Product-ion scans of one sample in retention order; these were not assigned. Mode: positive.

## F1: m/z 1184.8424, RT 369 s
(184.078, 68)|(621.504, 39)|(745.472, 106)|(746.472, 169)|
(758.573, 128)|(759.557, 43)|(780.548, 265)|(782.573, 433)|
(782.604, 43)|(783.544, 43)|(783.555, 163)|(783.583, 76)|
(804.516, 38)|(804.549, 999)|(805.533, 165)|(805.553, 373)|
(806.539, 88)|(830.561, 134)|(854.570, 68)|(1184.836, 400)

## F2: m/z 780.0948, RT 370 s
(146.982, 61)|(184.073, 549)|(185.077, 73)|(575.501, 108)|
(597.484, 485)|(721.476, 657)|(758.566, 659)|(759.572, 999)|
(760.577, 566)|(761.573, 27)

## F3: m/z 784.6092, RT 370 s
(124.999, 35)|(184.073, 999)|(185.076, 422)|(186.078, 177)|
(782.070, 55)

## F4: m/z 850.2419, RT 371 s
(147.067, 13)|(149.047, 7)|(184.074, 9)|(207.031, 11)|
(221.093, 10)|(223.053, 17)|(266.979, 8)|(267.001, 50)|
(281.051, 84)|(281.067, 13)|(297.080, 44)|(341.018, 91)|
(355.069, 294)|(371.098, 280)|(389.109, 13)|(415.041, 13)|
(429.086, 141)|(445.120, 208)|(503.091, 12)|(503.121, 37)|
(519.127, 33)|(577.129, 48)|(626.505, 12)|(651.545, 29)|
(763.604, 9)|(792.591, 41)|(815.200, 57)|(815.231, 82)|
(815.261, 9)|(832.599, 14)|(850.250, 999)

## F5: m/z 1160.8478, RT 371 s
(184.073, 130)|(597.488, 44)|(721.478, 65)|(722.479, 40)|
(745.474, 63)|(746.491, 25)|(758.569, 757)|(759.567, 339)|
(770.585, 27)|(780.553, 999)|(781.553, 417)|(782.535, 106)|
(782.569, 347)|(783.565, 109)|(783.589, 45)|(784.546, 26)|
(804.550, 430)|(805.550, 252)|(805.597, 38)|(1160.839, 602)

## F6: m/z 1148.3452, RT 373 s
(184.072, 78)|(597.484, 23)|(721.485, 84)|(746.564, 38)|
(758.572, 984)|(759.575, 99)|(780.554, 999)|(781.554, 127)|
(808.584, 22)|(1148.343, 360)

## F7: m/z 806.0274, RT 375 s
(146.981, 23)|(184.073, 560)|(185.076, 54)|(601.519, 54)|
(623.496, 268)|(747.490, 290)|(784.584, 624)|(785.587, 999)|
(786.590, 469)

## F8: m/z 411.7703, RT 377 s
(125.002, 26)|(319.196, 999)|(321.210, 210)|(411.772, 309)

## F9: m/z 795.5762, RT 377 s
(184.074, 194)|(623.500, 90)|(747.493, 119)|(784.586, 999)|
(785.587, 165)|(786.586, 23)|(787.598, 22)|(790.570, 26)|
(795.582, 352)

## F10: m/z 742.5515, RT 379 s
(184.074, 43)|(313.273, 43)|(314.278, 47)|(315.280, 26)|
(599.504, 104)|(600.507, 153)|(601.512, 999)

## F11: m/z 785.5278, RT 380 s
(86.098, 43)|(125.000, 101)|(184.073, 999)|(184.856, 25)|
(184.961, 53)|(185.075, 387)|(496.340, 27)|(497.342, 33)|
(602.522, 25)|(783.084, 184)

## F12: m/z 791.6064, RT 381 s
(184.074, 999)|(185.077, 139)|(551.334, 38)|(649.517, 39)|
(650.523, 653)|(782.569, 41)|(784.588, 49)

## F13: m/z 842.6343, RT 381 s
(184.073, 119)|(784.585, 999)|(842.636, 245)

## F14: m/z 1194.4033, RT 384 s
(184.073, 127)|(766.573, 36)|(772.582, 88)|(773.583, 44)|
(784.584, 999)|(785.589, 907)|(786.588, 273)|(787.597, 33)|
(792.580, 27)|(794.564, 32)|(795.566, 44)|(796.585, 81)|
(797.576, 24)|(806.565, 96)|(807.570, 51)|(808.583, 204)|
(809.589, 86)|(810.588, 51)|(814.595, 20)|(830.570, 63)|
(831.566, 48)|(832.578, 26)|(1177.377, 38)

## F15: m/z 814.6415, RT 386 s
(184.073, 546)|(185.076, 112)|(186.078, 92)|(341.307, 26)|
(628.536, 39)|(629.549, 999)|(631.506, 59)|(731.606, 57)|
(754.589, 70)|(755.498, 204)|(758.569, 631)|(796.571, 31)|
(797.582, 25)|(810.610, 45)

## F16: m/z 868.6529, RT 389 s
(184.073, 101)|(768.587, 37)|(810.599, 999)|(868.643, 377)

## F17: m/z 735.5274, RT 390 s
(86.099, 21)|(125.001, 48)|(184.074, 999)|(185.077, 379)|
(497.345, 20)|(733.226, 64)

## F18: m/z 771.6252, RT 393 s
(184.074, 621)|(185.076, 193)|(186.077, 126)|(504.339, 20)|
(577.518, 31)|(599.500, 79)|(723.494, 134)|(760.584, 999)|
(761.588, 209)

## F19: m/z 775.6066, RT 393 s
(184.072, 191)|(185.076, 31)|(292.301, 30)|(293.303, 37)|
(385.275, 814)|(386.277, 999)|(390.276, 457)|(391.280, 360)|
(508.282, 47)|(509.286, 77)|(634.526, 483)|(757.536, 75)|
(760.588, 222)|(761.588, 78)|(768.591, 216)|(769.601, 50)|
(772.585, 70)|(773.601, 55)

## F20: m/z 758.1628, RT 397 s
(125.000, 24)|(184.073, 999)|(185.077, 111)|(740.617, 34)

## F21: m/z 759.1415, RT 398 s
(125.000, 22)|(184.073, 999)|(185.077, 211)|(186.078, 51)|
(741.614, 28)

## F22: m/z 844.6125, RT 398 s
(184.073, 193)|(185.075, 6)|(219.174, 11)|(757.612, 20)|
(760.588, 16)|(761.587, 116)|(786.599, 273)|(834.596, 61)|
(835.604, 124)|(836.604, 131)|(837.610, 66)|(844.620, 999)

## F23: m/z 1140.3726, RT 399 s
(184.072, 116)|(746.522, 37)|(748.567, 22)|(750.546, 52)|
(757.617, 30)|(760.579, 999)|(761.591, 101)|(761.617, 37)|
(782.575, 119)|(834.602, 105)

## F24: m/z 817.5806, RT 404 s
(184.074, 79)|(185.077, 10)|(463.328, 10)|(464.336, 8)|
(502.331, 12)|(504.339, 11)|(506.365, 39)|(526.332, 25)|
(603.532, 14)|(627.527, 6)|(628.519, 5)|(631.558, 9)|
(632.564, 57)|(634.550, 15)|(675.441, 18)|(757.487, 5)|
(758.505, 11)|(760.577, 14)|(761.588, 172)|(786.606, 13)|
(810.595, 21)|(811.605, 7)|(817.584, 999)

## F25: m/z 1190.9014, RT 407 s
(184.074, 98)|(749.511, 68)|(750.523, 27)|(786.601, 999)|
(787.607, 350)|(808.582, 825)|(809.586, 505)|(810.598, 194)|
(1190.885, 319)

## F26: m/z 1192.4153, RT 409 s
(184.072, 89)|(786.597, 999)|(787.604, 571)|(788.607, 234)|
(789.617, 35)|(808.586, 113)|(809.583, 160)|(810.595, 340)|
(811.599, 228)|(812.612, 262)|(813.625, 36)|(836.608, 30)

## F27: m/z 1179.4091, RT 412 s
(184.074, 179)|(429.375, 213)|(430.374, 78)|(720.583, 107)|
(737.506, 91)|(742.550, 66)|(744.583, 232)|(750.522, 92)|
(751.542, 201)|(758.579, 127)|(766.545, 61)|(766.570, 145)|
(767.581, 116)|(774.582, 102)|(774.613, 111)|(775.576, 70)|
(776.592, 140)|(780.592, 70)|(782.573, 62)|(786.597, 999)|
(787.597, 335)|(788.605, 82)|(794.602, 222)|(796.568, 228)|
(796.602, 183)|(797.583, 251)|(808.559, 60)|(808.582, 197)|
(808.605, 80)|(809.583, 191)|(810.600, 143)|(810.660, 84)|
(812.611, 269)|(833.595, 121)|(834.610, 73)|(1179.420, 363)

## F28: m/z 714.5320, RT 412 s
(263.234, 20)|(280.301, 20)|(293.285, 38)|(325.275, 41)|
(337.274, 999)|(339.291, 32)|(378.276, 463)|(460.284, 53)|
(573.525, 319)|(696.526, 28)

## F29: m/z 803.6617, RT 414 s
(184.073, 226)|(185.077, 20)|(413.266, 71)|(744.593, 52)|
(745.594, 663)|(803.654, 999)

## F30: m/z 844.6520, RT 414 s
(184.073, 163)|(786.601, 904)|(787.612, 23)|(788.608, 142)|
(844.645, 999)

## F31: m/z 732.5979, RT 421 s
(184.074, 181)|(591.535, 243)|(732.588, 999)

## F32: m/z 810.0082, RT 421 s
(125.001, 24)|(184.074, 999)|(185.074, 25)|(601.519, 29)|
(626.501, 23)|(651.541, 22)|(725.515, 33)|(750.504, 23)|
(762.606, 65)|(763.598, 50)|(775.515, 38)|(776.522, 31)|
(781.627, 34)|(784.584, 177)|(785.586, 145)

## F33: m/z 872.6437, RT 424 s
(184.073, 126)|(185.077, 8)|(689.529, 5)|(762.609, 5)|
(771.611, 51)|(772.635, 6)|(785.653, 184)|(789.621, 8)|
(813.514, 7)|(813.591, 9)|(814.626, 83)|(872.651, 999)

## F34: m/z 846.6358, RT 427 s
(184.073, 164)|(759.636, 51)|(788.616, 999)|(846.644, 723)

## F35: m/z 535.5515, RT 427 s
(252.269, 91)|(253.273, 89)|(264.270, 906)|(265.274, 999)|
(282.280, 126)|(283.283, 141)|(505.517, 69)|(517.515, 312)

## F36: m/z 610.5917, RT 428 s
(59.063, 139)|(264.272, 11)|(283.270, 8)|(311.247, 7)|
(312.261, 41)|(313.265, 18)|(337.272, 14)|(338.275, 29)|
(339.275, 13)|(369.346, 11)|(534.523, 20)|(534.544, 12)|
(552.512, 14)|(575.498, 106)|(593.513, 29)|(610.584, 999)

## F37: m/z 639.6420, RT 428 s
(88.114, 307)|(264.267, 34)|(282.283, 10)|(516.518, 9)|
(534.519, 112)|(552.497, 6)|(552.517, 15)|(552.544, 51)|
(566.247, 14)|(604.617, 9)|(622.319, 96)|(622.402, 7)|
(639.637, 999)

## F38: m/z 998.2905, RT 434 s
(147.065, 5)|(221.084, 8)|(223.063, 10)|(267.001, 18)|
(281.054, 41)|(297.073, 7)|(297.084, 13)|(341.018, 46)|
(355.070, 159)|(371.102, 150)|(415.038, 12)|(429.088, 114)|
(445.120, 108)|(503.109, 72)|(519.126, 13)|(519.145, 5)|
(650.587, 23)|(651.150, 11)|(725.145, 6)|(774.573, 13)|
(833.653, 14)|(921.611, 14)|(947.212, 14)|(963.246, 109)|
(981.649, 7)|(998.289, 999)

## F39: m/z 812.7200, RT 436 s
(86.098, 20)|(125.000, 57)|(184.073, 999)|(185.076, 406)|
(794.662, 187)|(810.075, 83)

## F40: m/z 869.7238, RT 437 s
(184.073, 127)|(684.614, 27)|(782.573, 84)|(784.598, 23)|
(784.641, 40)|(811.663, 999)|(869.712, 190)

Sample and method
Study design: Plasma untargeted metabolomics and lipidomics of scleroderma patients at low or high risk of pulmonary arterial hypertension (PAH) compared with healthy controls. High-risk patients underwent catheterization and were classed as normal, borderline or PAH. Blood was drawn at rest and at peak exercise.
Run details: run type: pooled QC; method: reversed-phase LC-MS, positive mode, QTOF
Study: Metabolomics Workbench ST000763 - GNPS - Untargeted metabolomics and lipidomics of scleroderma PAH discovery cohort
